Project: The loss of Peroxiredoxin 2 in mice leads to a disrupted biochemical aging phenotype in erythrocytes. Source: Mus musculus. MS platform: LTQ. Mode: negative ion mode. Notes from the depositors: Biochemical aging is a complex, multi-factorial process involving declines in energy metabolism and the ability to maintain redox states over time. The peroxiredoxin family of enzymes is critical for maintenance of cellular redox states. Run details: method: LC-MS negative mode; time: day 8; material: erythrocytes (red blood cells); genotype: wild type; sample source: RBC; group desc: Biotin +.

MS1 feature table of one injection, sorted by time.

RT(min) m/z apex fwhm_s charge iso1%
5.12 736.4 1.8e3 8 - -
5.12 465.5 1.8e3 5 - -
5.12 642.1 1.5e3 3 - -
5.12 722.4 1.4e3 6 - -
5.12 762.3 1.3e3 3 - -
5.13 354.3 8.5e3 2 - -
5.13 554.6 6.0e3 2 - -
5.13 420.2 3.5e3 3 - -
5.13 336.7 3.2e3 5 - -
5.13 493.0 2.2e3 2 - -
5.13 485.3 1.5e3 1 - -
5.13 846.5 1.4e3 4 - -
5.13 732.8 1.4e3 7 - -
5.13 357.2 1.3e4 2 1 39
5.13 712.2 3.9e3 3 1 48
5.13 834.2 3.4e3 9 - -
5.13 436.3 2.2e3 5 - -
5.13 553.4 2.2e3 2 - -
5.13 760.8 2.0e3 3 - -
5.13 529.3 1.9e3 5 - -
5.13 530.1 1.8e3 4 - -
5.13 699.3 1.6e3 3 - -
5.13 836.3 1.5e3 2 - -
5.14 389.2 6.7e3 2 - -
5.14 412.4 5.6e3 5 - -
5.14 329.5 4.6e3 3 - -
5.14 659.0 3.2e3 1 - -
5.14 430.6 2.9e3 3 - -
5.14 660.2 2.8e3 2 1 54
5.14 477.2 1.4e3 3 - -
5.14 871.3 1.3e3 4 - -
5.15 370.9 1.0e4 3 - -
5.15 390.2 5.9e3 2 - -
5.15 392.0 4.3e3 3 - -
5.15 394.4 3.9e3 4 - -
5.15 848.1 2.9e3 1 - -
5.15 876.6 1.6e3 10 - -
5.15 499.6 1.5e3 3 - -
5.15 525.5 1.5e3 6 - -
5.16 285.3 1.4e4 3 - -
5.16 877.9 4.1e3 5 - -
5.16 475.9 2.5e3 3 - -
5.16 510.3 1.4e3 3 - -
5.16 378.2 1.1e4 2 - -
5.16 328.8 8.2e3 3 - -
5.16 424.4 6.5e3 3 - -
5.16 432.2 6.0e3 2 - -
5.16 128.2 4.6e3 19 - -
5.16 531.4 4.1e3 2 1 55
5.16 154.2 3.8e3 17 - -
5.16 204.3 3.4e3 12 - -
5.16 434.3 2.5e3 2 - -
5.16 473.5 2.2e3 5 - -
5.16 404.8 2.0e3 3 - -
5.17 832.2 6.6e3 3 - -
5.17 380.4 5.1e3 3 - -
5.17 425.3 5.0e3 3 - -
5.17 323.2 4.5e3 4 - -
5.17 142.2 3.4e3 15 - -
5.17 798.4 2.6e3 2 - -
5.17 657.2 2.0e3 4 - -
5.17 658.5 1.9e3 6 - -
5.17 484.6 1.7e3 3 - -
5.17 698.2 1.5e3 7 - -
5.18 291.2 1.1e4 4 - -
5.18 379.3 8.4e3 4 - -
5.18 477.5 3.7e3 2 - -
5.18 469.2 3.3e3 3 - -
5.18 483.3 3.1e3 5 - -
5.18 821.2 2.6e3 5 1 38
5.18 454.2 2.2e3 3 - -
5.18 500.5 2.1e3 8 - -
5.18 481.2 2.0e3 8 - -
5.18 845.2 2.0e3 4 - -
5.18 581.9 1.9e3 5 - -
5.18 778.4 1.8e3 2 - -
5.18 541.1 1.8e3 7 - -
5.18 523.3 1.7e3 3 - -
5.18 899.9 1.3e3 4 - -
5.18 377.0 7.0e3 2 - -
5.18 490.4 5.8e3 3 - -
5.18 756.3 5.1e3 1 - -
5.18 488.4 4.2e3 3 - -
5.18 901.9 3.4e3 6 1 47
5.18 458.3 3.3e3 5 - -
5.18 491.4 3.1e3 3 - -
5.18 878.6 2.9e3 4 - -
5.18 288.2 2.5e3 2 - -
5.18 439.1 2.4e3 5 - -
5.18 877.5 2.2e3 4 - -
5.18 625.5 2.1e3 5 - -
5.18 502.2 2.0e3 5 - -
5.18 546.4 1.4e3 4 - -
5.18 578.4 1.4e3 5 - -
5.19 416.3 7.2e3 6 - -
5.19 430.2 6.4e3 3 - -
5.19 513.3 4.5e3 3 - -
5.19 728.4 3.5e3 3 - -
5.19 574.8 3.4e3 2 - -
5.19 288.4 3.4e3 4 - -
5.19 647.6 2.0e3 4 - -
5.19 887.1 1.9e3 7 - -
5.19 724.3 1.5e3 3 - -
5.19 849.3 1.4e3 8 - -
5.20 464.9 1.1e4 2 - -
5.20 427.2 6.6e3 6 - -
5.20 460.3 6.5e3 2 - -
5.20 358.3 5.6e3 3 - -
5.20 457.4 5.3e3 4 - -
5.20 485.1 2.9e3 3 - -
5.20 901.5 2.9e3 5 - -
5.20 498.1 2.6e3 6 - -
5.20 504.8 2.3e3 5 - -
5.20 524.0 1.3e3 5 - -
5.21 320.5 1.2e4 6 - -
5.21 363.2 8.4e3 6 - -
5.21 259.2 4.6e3 5 - -
5.21 386.1 3.7e3 5 - -
5.21 501.5 2.1e3 5 - -
5.21 904.0 1.9e3 3 - -
5.21 875.5 1.6e3 3 - -
5.21 667.3 1.4e3 3 - -
5.21 329.1 9.9e3 7 - -
5.21 324.4 5.0e3 7 - -
5.21 808.0 4.0e3 5 - -
5.21 770.4 3.5e3 3 - -
5.21 451.1 3.3e3 9 - -
5.21 648.7 2.8e3 4 - -
5.21 679.2 2.8e3 4 - -
5.21 677.2 2.4e3 5 - -
5.21 598.2 1.9e3 7 - -
5.21 521.3 1.8e3 3 - -
5.22 393.2 8.2e3 4 - -
5.22 462.6 7.6e3 4 - -
5.22 178.2 6.7e3 9 - -
5.22 413.2 6.5e3 2 - -
5.22 459.3 2.9e3 9 - -
5.22 484.2 2.3e3 3 - -
5.22 565.3 2.0e3 3 - -
5.22 748.4 1.9e3 6 - -
5.22 539.2 1.9e3 4 - -
5.23 478.3 1.0e4 3 - -
5.23 428.2 7.5e3 3 - -
5.23 374.4 7.4e3 5 - -
5.23 516.4 6.4e3 2 - -
5.23 570.2 4.3e3 4 - -
5.23 392.1 4.0e3 3 - -
5.23 512.5 3.3e3 4 - -
5.23 556.0 2.4e3 3 - -
5.23 584.4 2.2e3 3 - -
5.23 558.3 2.1e3 3 - -
5.23 554.5 1.5e3 3 - -
5.23 315.4 1.1e4 3 - -
5.23 321.5 9.4e3 3 - -
5.23 654.2 7.7e3 2 - -
5.23 370.3 7.5e3 3 - -
5.23 517.4 7.0e3 3 - -
5.23 525.4 5.1e3 3 - -
5.23 302.4 3.9e3 5 - -
5.23 218.1 3.4e3 6 - -
5.23 508.7 3.4e3 3 - -
5.23 855.4 3.1e3 4 - -
5.23 422.4 3.0e3 3 - -
5.23 495.2 3.0e3 2 - -
5.23 697.1 2.9e3 4 - -
5.24 372.3 1.1e4 6 - -
5.24 314.3 1.1e4 4 - -
5.24 303.3 7.6e3 3 - -
5.24 499.4 5.5e3 2 - -
5.24 505.4 3.7e3 3 - -
5.24 350.4 3.4e3 2 - -
5.24 110.2 3.0e3 5 - -
5.24 544.5 2.4e3 4 - -
5.24 844.2 2.0e3 3 - -
5.25 407.3 1.4e4 3 - -
5.25 760.6 1.2e4 2 1 29
5.25 268.4 1.1e4 2 - -
5.25 167.1 1.0e4 25 - -
5.25 262.2 1.0e4 2 - -
5.25 448.7 9.9e3 1 - -
5.25 442.5 8.9e3 3 - -
5.25 441.5 8.0e3 3 - -
5.25 452.6 7.6e3 3 - -
5.25 472.3 6.8e3 2 - -
5.25 212.2 6.7e3 17 - -
5.25 518.5 5.9e3 4 1 53
5.25 470.5 5.9e3 4 - -
5.25 509.8 4.1e3 4 - -
5.25 543.2 2.5e3 2 - -
5.25 538.2 2.0e3 3 - -
5.26 443.4 1.3e4 3 - -
5.26 465.0 1.2e4 2 - -
5.26 792.0 8.7e3 3 - -
5.26 433.1 8.2e3 3 - -
5.26 356.3 6.7e3 9 - -
5.26 873.6 4.9e3 3 - -
5.26 481.2 4.5e3 4 - -
5.26 514.4 3.6e3 3 - -
5.26 665.6 1.8e3 4 - -
5.26 464.4 1.3e4 2 - -
